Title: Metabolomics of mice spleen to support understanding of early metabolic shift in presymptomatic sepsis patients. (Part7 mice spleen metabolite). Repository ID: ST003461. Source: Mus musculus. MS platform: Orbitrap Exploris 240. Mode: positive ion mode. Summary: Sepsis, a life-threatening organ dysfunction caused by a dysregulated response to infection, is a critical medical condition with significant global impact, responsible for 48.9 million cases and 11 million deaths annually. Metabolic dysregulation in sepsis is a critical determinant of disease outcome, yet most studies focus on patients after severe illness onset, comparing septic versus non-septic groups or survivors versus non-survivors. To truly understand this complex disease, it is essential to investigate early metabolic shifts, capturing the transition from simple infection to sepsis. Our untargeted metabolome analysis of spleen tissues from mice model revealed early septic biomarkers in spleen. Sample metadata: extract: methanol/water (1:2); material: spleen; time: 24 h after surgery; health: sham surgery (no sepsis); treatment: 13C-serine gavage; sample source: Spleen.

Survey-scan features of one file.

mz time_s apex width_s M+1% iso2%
633.224 251 2.9e5 5 35 22
154.084 251 2.8e5 6 - -
232.027 251 1.7e6 7 7 11
448.210 251 1.5e6 4 19 5
317.116 251 1.1e6 5 14 20
363.121 251 6.4e5 5 21 -
578.297 251 6.2e5 5 33 6
763.311 251 4.7e5 5 - -
894.406 251 4.4e5 4 43 22
475.169 251 4.1e5 5 46 -
474.666 251 3.6e5 5 - -
447.202 252 9.0e5 6 - -
345.224 253 7.9e5 5 16 -
221.095 254 9.7e5 5 10 4
237.090 254 8.0e5 4 11 5
347.204 254 4.2e5 3 - -
388.230 254 3.2e5 3 22 -
222.112 255 2.7e6 5 13 -
143.082 255 1.6e6 3 7 -
254.111 255 4.1e5 3 - -
90.055 255 3.3e5 2 - -
89.964 256 4.2e5 3 - -
484.324 256 3.2e5 3 91 -
617.344 257 2.5e6 2 64 -
268.140 257 9.0e5 4 - -
355.172 257 3.4e5 3 - -
273.084 257 2.4e6 3 14 3
295.066 257 1.9e6 3 11 -
90.055 257 1.3e6 3 3 -
138.043 257 8.1e5 4 6 -
132.066 257 6.6e5 4 4 -
175.002 257 5.0e5 3 - -
140.056 257 3.3e5 4 - -
80.050 258 2.7e6 9 7 -
295.187 258 1.3e6 3 26 -
208.640 258 5.0e5 3 - -
357.893 258 4.3e5 3 - -
589.367 258 3.9e5 3 - -
236.971 258 3.3e5 3 - -
400.579 259 8.0e5 2 69 -
215.103 259 6.9e5 3 - -
342.177 259 4.4e5 2 - -
497.830 259 3.2e5 3 - -
255.481 259 2.8e6 3 41 -
219.098 259 2.3e6 3 8 -
117.959 259 1.3e6 13 - -
395.907 259 4.9e5 3 65 -
441.626 259 4.7e5 3 104 -
201.087 259 4.4e5 3 - -
409.677 259 3.5e5 3 52 -
259.171 259 3.3e5 2 - -
641.414 260 4.3e5 3 115 -
481.312 260 3.7e5 3 53 -
481.563 260 3.2e5 2 - -
315.203 261 4.9e5 5 17 -
550.690 261 4.8e5 3 69 -
631.410 261 4.4e5 3 105 -
474.060 261 3.5e5 3 - -
332.218 261 3.3e5 3 - -
473.810 261 3.0e5 3 66 -
310.151 261 5.6e5 3 29 -
167.091 261 4.6e5 4 - -
189.073 261 4.6e5 5 - -
345.250 262 1.4e6 3 17 -
416.571 262 1.2e6 2 69 -
319.140 262 8.5e5 3 15 -
417.209 262 4.9e5 3 - -
208.653 262 3.2e5 4 - -
629.798 262 2.7e5 3 - -
80.049 263 2.0e6 18 - -
397.256 263 1.7e6 3 19 -
199.131 263 9.5e5 3 - -
190.618 263 9.5e5 3 - -
152.107 263 4.8e5 7 10 -
146.118 263 4.4e5 8 - -
315.190 263 3.8e5 2 - -
251.166 263 2.7e5 3 - -
629.999 263 2.7e5 3 - -
250.079 264 8.8e5 3 - -
364.137 264 4.0e5 3 - -
619.146 264 2.8e5 3 - -
206.048 264 2.8e5 5 - -
246.145 264 1.6e6 4 14 -
317.218 264 1.6e6 3 - -
226.082 264 1.6e6 3 11 -
329.722 264 1.2e6 3 - -
477.170 264 9.9e5 3 - -
403.230 264 9.7e5 3 - -
444.209 264 8.4e5 3 21 -
483.231 264 7.7e5 3 26 -
247.075 264 7.6e5 3 - -
491.192 264 7.1e5 3 - -
288.167 264 7.0e5 3 - -
274.187 264 6.7e5 2 - -
440.213 264 3.9e5 3 - -
446.225 264 3.1e5 3 - -
347.229 265 1.6e6 3 21 -
269.113 265 1.3e6 3 - -
447.235 265 8.4e5 3 - -
201.123 265 6.3e5 3 - -
508.325 265 5.1e5 3 74 -
286.083 265 5.1e5 2 - -
229.118 265 4.7e5 3 - -
744.255 265 4.2e5 3 - -
222.144 265 4.2e5 3 - -
584.294 266 2.2e6 3 - -
123.044 266 1.2e6 3 - -
147.044 266 9.6e5 3 - -
331.234 266 9.3e5 3 - -
271.140 266 8.9e5 3 - -
282.006 266 7.4e5 3 - -
252.150 266 5.9e5 3 - -
119.049 266 5.6e5 3 - -
620.382 266 4.7e5 4 - -
769.863 266 4.5e5 3 - -
620.214 266 4.3e5 3 - -
223.075 266 4.1e5 3 - -
744.054 266 3.7e5 3 - -
769.662 266 3.4e5 3 - -
204.063 266 2.9e5 3 - -
393.916 266 2.5e6 2 57 -
272.124 266 1.3e6 3 - -
134.081 266 1.2e6 3 - -
361.245 266 8.7e5 2 - -
315.194 266 6.2e5 3 - -
770.064 266 5.1e5 4 - -
388.255 266 5.1e5 3 - -
439.194 266 5.0e5 3 - -
144.066 266 4.6e5 3 - -
641.887 266 4.5e5 3 61 -
641.720 266 4.1e5 3 88 -
602.843 266 3.9e5 3 - -
375.199 266 3.8e5 3 - -
770.264 266 3.8e5 3 - -
279.677 266 3.7e5 3 - -
786.988 266 3.2e5 3 - -
239.100 266 2.9e5 5 - -
770.464 266 2.8e5 3 - -
586.872 266 2.6e5 3 - -
258.181 267 1.9e6 3 12 -
491.905 267 1.0e6 3 61 -
737.354 267 8.3e5 3 62 -
227.103 267 6.5e5 18 17 -
116.071 267 4.4e5 16 - -
491.570 267 4.3e5 3 - -
233.113 268 1.9e6 3 9 -
618.880 268 1.2e6 3 75 -
219.098 268 1.2e6 3 - -
412.923 268 1.1e6 3 62 -
158.154 268 1.0e6 3 - -
655.331 268 8.3e5 2 39 -
159.076 268 3.6e5 3 - -
568.828 268 2.7e5 2 - -
104.053 268 2.4e6 3 - -
345.224 268 1.9e6 3 - -
276.119 268 1.2e6 3 12 -
258.108 268 4.8e5 3 - -
331.209 268 4.3e5 3 - -
173.092 268 2.9e5 4 - -
241.116 268 2.8e5 3 - -
222.656 269 9.4e5 3 - -
258.095 269 5.8e5 2 - -
675.424 269 5.0e5 3 - -
562.854 269 3.6e5 2 - -
675.223 269 3.2e5 3 - -
204.087 270 1.8e6 3 - -
236.113 270 1.3e6 3 - -
389.240 270 1.3e6 3 - -
404.250 270 1.3e6 2 - -
186.076 270 6.5e5 3 - -
344.147 270 4.5e5 3 - -
457.277 270 3.8e5 2 - -
260.197 270 1.7e6 3 13 -
117.959 270 1.1e6 86 - -
356.193 270 9.3e5 3 - -
186.124 270 7.5e5 3 - -
430.259 270 4.9e5 3 - -
371.240 270 4.4e5 3 - -
307.083 271 1.7e6 3 33 -
717.402 271 1.6e6 2 75 -
331.234 271 1.3e6 3 - -
613.159 271 9.4e5 3 - -
444.921 271 8.4e5 3 73 -
274.187 271 5.7e5 3 - -
636.523 271 4.1e5 3 - -
374.240 271 3.2e5 3 - -
636.666 271 3.2e5 3 - -
282.120 272 2.8e6 3 - -
388.292 272 1.1e6 3 - -
289.150 272 7.3e5 3 - -
354.213 272 6.4e5 3 - -
448.252 272 5.0e5 2 - -
649.084 272 3.4e5 3 - -
649.167 272 3.3e5 3 - -
213.134 272 1.0e6 3 - -
261.144 272 6.9e5 3 - -
708.091 272 2.7e5 3 - -
375.224 273 8.3e5 3 - -
246.145 273 4.0e5 3 - -
171.113 273 2.9e5 3 - -
244.129 274 8.0e5 3 - -
319.161 274 7.3e5 2 - -
563.015 274 3.4e5 3 - -
675.216 274 3.4e5 2 - -
361.245 274 3.1e5 5 - -
104.070 274 2.3e6 4 - -
416.298 274 2.0e6 3 18 -
200.139 274 1.3e6 3 - -
290.171 274 1.2e6 3 - -
702.397 274 7.5e5 3 82 -
245.113 274 7.0e5 4 - -
317.218 274 5.4e5 3 - -
173.092 274 3.4e5 2 - -
408.190 275 2.3e6 3 43 -
407.686 275 7.3e5 2 - -
334.701 275 5.5e5 3 - -
392.221 275 3.2e5 3 - -
229.118 276 2.5e6 3 10 -
297.108 276 2.2e6 3 - -
349.208 276 1.8e6 3 - -
290.135 276 1.5e6 3 - -
197.090 276 1.4e6 3 - -
143.081 276 1.4e6 3 - -
761.453 276 8.3e5 3 - -
272.124 276 7.6e5 3 - -
115.087 276 6.4e5 3 - -
277.182 276 5.9e5 3 - -
282.142 276 5.7e5 3 - -
347.229 276 5.0e5 2 - -
326.182 276 4.1e5 2 - -
544.284 276 4.0e5 3 - -
147.076 276 3.8e5 3 - -
657.901 276 3.8e5 3 - -
283.129 276 2.9e6 3 - -
86.096 276 2.5e6 3 7 -
388.255 276 1.4e6 3 - -
368.154 276 1.3e6 3 - -
374.240 276 9.2e5 3 - -
249.108 276 9.1e5 3 - -
215.139 276 7.5e5 2 - -
540.986 276 7.1e5 3 70 -
468.220 276 6.3e5 3 - -
461.272 276 5.6e5 3 - -
284.122 276 4.7e5 3 - -
257.124 276 3.3e5 3 - -
245.077 277 2.2e6 3 13 -
340.198 277 1.9e6 3 - -
112.051 277 1.2e6 3 - -
338.075 277 1.1e6 3 - -
255.132 277 7.5e5 3 - -
402.246 277 4.5e5 3 - -
345.002 277 3.6e5 3 - -
90.055 278 1.6e6 3 - -
277.103 278 1.5e6 2 - -
150.058 278 1.3e6 3 - -
219.098 278 8.9e5 2 - -
241.079 278 8.2e5 3 - -
258.109 278 5.4e5 3 - -
331.198 278 5.0e5 2 - -
130.050 278 5.0e5 3 - -
546.325 278 4.2e5 2 - -
473.308 278 4.1e5 3 - -
258.174 278 3.3e5 2 - -
120.066 278 3.1e5 5 - -
201.087 278 2.9e5 3 - -
222.656 278 1.2e6 3 - -
267.145 278 7.8e5 3 - -
292.151 278 6.7e5 2 - -
331.234 278 5.2e5 3 - -
126.066 278 3.5e5 3 - -
347.192 278 3.2e5 3 - -
296.172 279 2.0e6 3 27 -
286.187 279 1.1e6 3 - -
332.076 279 6.9e5 3 - -
564.665 279 4.5e5 4 91 -
591.337 279 2.8e5 3 - -
248.653 280 8.9e5 3 - -
261.090 280 7.5e5 3 - -
496.299 280 4.5e5 3 - -
244.171 280 4.5e5 3 - -
347.054 280 4.1e5 3 - -
216.124 280 4.0e5 3 - -
523.279 280 4.0e5 2 - -
431.240 280 3.2e5 3 - -
506.955 280 2.5e6 3 98 -
373.256 280 2.0e6 3 - -
759.929 280 1.3e6 3 69 -
339.660 280 1.0e6 3 - -
317.218 280 4.1e5 9 - -
261.109 280 4.0e5 3 - -
697.957 280 3.8e5 3 - -
148.060 280 3.2e5 4 - -
162.076 280 3.0e5 3 - -
276.155 280 2.7e5 2 - -
235.129 281 2.5e6 3 - -
282.142 281 9.7e5 3 - -
147.076 281 4.8e5 3 - -
375.235 281 4.3e5 3 - -
243.134 281 3.2e5 3 - -
598.392 281 2.6e5 3 - -
767.908 282 2.4e6 3 78 -
598.310 282 1.5e6 3 33 -
204.087 282 5.6e5 3 - -
400.256 282 4.5e5 3 - -
317.182 282 4.4e5 3 - -
332.193 282 2.8e5 3 - -
265.085 282 2.1e6 3 - -
406.220 282 1.5e6 3 21 -
222.656 282 1.5e6 3 20 -
344.062 282 1.1e6 3 - -
203.613 282 6.5e5 3 - -
669.347 282 6.0e5 3 - -
303.166 282 3.4e5 4 - -
568.976 283 1.2e6 3 - -
398.227 283 1.0e6 2 43 -
398.478 283 8.6e5 2 - -
569.645 283 6.9e5 2 - -
461.251 283 5.8e5 2 - -
347.229 283 5.7e5 3 - -
371.744 283 4.8e5 3 39 -
416.298 283 3.7e5 3 - -
559.320 283 3.1e5 3 - -
359.240 284 1.3e6 3 - -
548.607 284 7.0e5 3 - -
706.466 284 5.1e5 3 - -
695.622 284 4.4e5 3 - -
185.165 284 4.4e5 3 - -
124.052 284 4.2e5 3 - -
706.365 284 4.0e5 3 - -
695.824 284 3.8e5 3 - -
696.024 284 3.7e5 3 - -
456.603 284 3.5e5 3 - -
642.242 284 2.7e5 3 - -
416.262 284 6.9e5 3 18 -
726.222 284 6.9e5 3 - -
272.160 284 5.7e5 3 - -
396.222 284 5.6e5 3 - -
726.097 284 5.6e5 3 61 -
90.055 284 5.1e5 3 - -
645.643 284 4.2e5 2 - -
311.623 284 4.1e5 2 - -
203.102 284 3.9e5 3 - -
645.531 284 3.7e5 5 109 -
719.170 284 3.6e5 4 - -
829.825 284 3.3e5 3 - -
676.440 284 3.3e5 3 - -
829.967 284 3.1e5 3 - -
114.055 284 2.8e5 4 - -
245.113 285 1.3e6 3 13 -
343.209 285 1.2e6 3 13 -
263.124 285 8.6e5 3 - -
726.348 285 4.6e5 3 - -
725.972 285 3.6e5 4 108 -
642.150 285 3.6e5 4 - -
652.782 285 3.1e5 3 - -
645.421 285 2.9e5 5 128 -
394.106 285 2.9e5 3 - -
316.163 285 2.7e5 3 - -
120.082 285 2.6e5 3 - -
86.096 286 2.6e6 3 - -
516.946 286 1.7e6 3 81 -
424.217 286 9.0e5 3 - -
605.352 286 7.4e5 2 - -
255.131 286 6.3e5 3 - -
774.916 286 5.5e5 3 - -
333.074 286 3.8e5 3 - -
597.377 286 3.7e5 3 - -
120.065 286 3.1e5 3 - -
301.151 286 3.2e5 3 - -
286.187 287 1.4e6 3 - -
487.251 287 1.1e6 3 - -
208.653 287 5.3e5 3 - -
166.072 287 3.4e5 3 - -
233.113 288 2.6e6 3 9 -
238.124 288 1.6e6 3 27 -
473.272 288 1.1e6 3 78 -
475.241 288 8.9e5 3 26 -
253.068 288 5.7e5 3 - -
286.685 288 3.6e5 3 - -
461.272 288 3.2e5 3 - -
544.315 288 1.8e6 3 55 -
363.212 288 4.3e5 3 74 -
339.059 288 4.2e5 3 - -
344.721 288 3.3e5 3 - -
342.177 288 3.3e5 3 - -
446.298 288 2.7e5 3 - -
276.156 288 2.7e5 3 - -
290.135 289 2.0e6 3 12 -
281.640 289 8.4e5 3 29 -
264.095 289 7.8e5 3 - -
407.207 289 6.5e5 3 - -
327.166 289 6.0e5 3 - -
485.326 289 5.4e5 3 43 -
331.234 289 3.7e5 2 - -
272.124 289 3.6e5 3 - -
273.108 289 3.6e5 2 - -
229.155 289 3.5e5 3 - -
589.258 289 3.4e5 3 - -
347.193 289 2.7e5 5 - -
592.655 290 2.9e6 3 89 -
